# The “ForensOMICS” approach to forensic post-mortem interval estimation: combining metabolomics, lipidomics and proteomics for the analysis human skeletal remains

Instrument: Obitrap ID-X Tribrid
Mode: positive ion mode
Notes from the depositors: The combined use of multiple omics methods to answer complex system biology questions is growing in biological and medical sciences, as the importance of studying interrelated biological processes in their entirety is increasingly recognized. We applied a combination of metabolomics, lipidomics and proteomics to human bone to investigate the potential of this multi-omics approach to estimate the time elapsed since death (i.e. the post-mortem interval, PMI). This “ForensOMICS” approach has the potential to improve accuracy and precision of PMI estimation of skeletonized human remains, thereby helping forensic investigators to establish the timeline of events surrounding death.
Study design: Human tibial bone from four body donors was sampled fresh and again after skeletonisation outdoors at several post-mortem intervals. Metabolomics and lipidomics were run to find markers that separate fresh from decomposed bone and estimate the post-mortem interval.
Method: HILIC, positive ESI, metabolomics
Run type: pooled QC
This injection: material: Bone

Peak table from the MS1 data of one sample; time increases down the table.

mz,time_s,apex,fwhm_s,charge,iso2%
327.215,156,8.8e4,3,-,-
369.213,156,8.8e4,5,-,-
353.231,156,8.8e4,3,-,-
121.966,156,8.5e4,4,-,-
318.227,156,8.3e4,3,-,-
271.128,156,8.2e4,6,-,-
239.163,156,8.1e4,5,-,-
254.137,156,7.3e4,2,-,-
333.155,156,7.0e4,3,-,-
366.226,156,6.7e4,4,-,-
340.210,156,6.7e4,11,-,-
261.122,156,5.4e4,4,-,-
434.325,156,3.9e5,3,-,-
211.143,156,3.6e5,3,-,-
219.174,156,3.4e5,3,-,-
306.242,156,3.4e5,3,-,-
256.165,156,3.3e5,3,-,-
602.439,156,3.3e5,2,-,-
272.257,156,3.2e5,3,-,-
428.372,156,3.1e5,2,-,-
356.315,156,2.9e5,2,-,-
173.462,156,2.8e5,3,-,-
356.351,156,2.8e5,2,-,-
430.388,156,2.7e5,2,-,-
227.102,156,2.7e5,3,-,-
228.159,156,2.7e5,3,-,-
833.525,156,2.5e5,3,2,-
386.236,156,2.5e5,3,-,-
448.341,156,2.4e5,2,-,-
200.237,156,2.3e5,5,-,-
186.112,156,2.1e5,5,-,-
880.111,156,2.1e5,3,-,-
821.509,156,2.1e5,5,-,-
128.070,156,2.0e5,3,-,-
406.294,156,2.0e5,3,-,-
267.170,156,2.0e5,3,-,-
152.070,156,1.9e5,5,-,-
315.202,156,1.8e5,2,-,-
618.434,156,1.8e5,2,-,-
469.398,156,1.8e5,2,-,-
295.226,156,1.8e5,5,-,-
393.311,156,1.7e5,3,-,-
199.107,156,1.7e5,4,-,-
920.685,156,1.6e5,8,-,-
474.289,156,1.6e5,3,-,-
404.264,156,1.6e5,3,-,-
414.284,156,1.6e5,6,-,-
949.720,156,1.6e5,5,-,-
366.163,156,1.5e5,4,-,-
518.315,156,1.5e5,3,-,-
208.132,156,1.5e5,3,-,-
256.128,156,1.5e5,6,-,-
282.144,156,1.5e5,4,-,-
211.107,156,1.4e5,6,-,-
387.237,156,1.4e5,2,-,-
450.320,156,1.4e5,3,-,-
430.264,156,1.4e5,6,-,-
640.534,156,1.4e5,10,-,-
341.181,156,1.4e5,4,-,-
832.633,156,1.4e5,5,-,-
177.102,156,1.4e5,3,-,-
268.128,156,1.4e5,5,-,-
393.225,156,1.3e5,3,-,-
371.239,156,1.2e5,7,-,-
224.127,156,1.2e5,4,-,-
594.945,156,1.2e5,6,-,-
322.200,156,1.2e5,5,-,-
254.113,156,1.1e5,4,-,-
392.279,156,1.1e5,5,-,-
412.341,156,1.1e5,5,-,-
378.165,156,1.1e5,4,-,-
278.147,156,1.0e5,3,-,-
398.326,156,9.9e4,4,-,-
342.201,156,9.8e4,3,-,-
562.341,156,9.7e4,6,-,-
232.154,156,9.5e4,2,-,-
397.244,156,9.4e4,5,-,-
313.237,156,9.3e4,5,-,-
384.295,156,8.5e4,5,-,-
524.451,156,7.5e4,8,-,-
168.101,156,7.5e4,3,-,-
481.261,157,3.7e5,3,-,-
330.336,157,1.3e5,3,-,-
354.299,157,1.2e5,3,-,-
401.238,157,1.2e5,4,-,-
167.081,157,8.1e4,6,-,-
173.458,158,3.6e5,5,-,-
243.133,158,2.2e5,4,-,-
398.289,158,2.1e5,6,-,-
230.117,158,1.6e5,3,-,-
256.153,158,1.5e5,3,-,-
111.055,158,1.4e5,3,-,-
172.096,158,1.4e5,5,-,-
241.117,158,1.3e5,5,-,-
364.185,158,1.2e5,5,-,-
409.219,158,1.2e5,5,-,-
267.094,158,9.8e4,4,-,-
252.131,158,9.8e4,9,-,-
141.065,158,9.3e4,3,-,-
155.081,158,6.2e4,2,-,-
